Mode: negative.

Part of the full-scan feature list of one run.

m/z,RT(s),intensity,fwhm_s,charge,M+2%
234.812,855,1.0e1,5,-,-
411.252,857,2.5e1,8,-,-
486.285,857,1.6e1,6,-,-
208.829,857,1.5e1,8,-,-
328.749,858,1.3e1,4,-,-
112.983,858,1.3e1,5,-,-
118.926,858,1.2e1,6,-,-
495.334,858,8.1e0,4,-,-
168.837,858,7.5e1,36,-,-
405.269,858,6.6e1,19,-,-
113.925,858,1.2e1,4,-,-
117.929,859,2.9e1,4,-,-
263.165,859,3.5e1,6,-,-
606.272,859,2.6e1,3,-,-
887.686,859,1.9e1,7,-,-
182.859,859,1.6e1,2,-,-
406.268,860,1.7e1,4,-,-
200.857,860,1.5e1,6,-,-
159.869,861,1.0e1,5,-,-
199.849,861,2.6e1,4,-,-
113.929,861,1.2e1,5,-,-
171.839,861,8.1e0,3,-,-
180.864,862,2.0e1,5,-,-
138.872,862,1.7e1,6,-,-
184.862,862,1.0e1,7,-,-
325.185,864,3.0e1,4,-,-
293.182,864,1.5e1,4,-,-
137.008,864,2.3e1,22,-,-
160.845,864,1.5e1,6,-,-
118.928,864,1.3e1,4,-,-
572.423,865,1.0e1,5,-,-
411.253,865,1.6e1,7,-,-
134.893,866,5.7e1,10,-,-
101.933,866,1.6e1,9,-,-
182.863,866,1.4e1,6,-,-
197.814,867,1.9e1,5,-,-
216.855,867,9.1e0,6,-,-
118.922,867,1.1e1,7,-,-
125.929,867,9.1e0,5,-,-
405.266,868,7.1e1,12,1,-
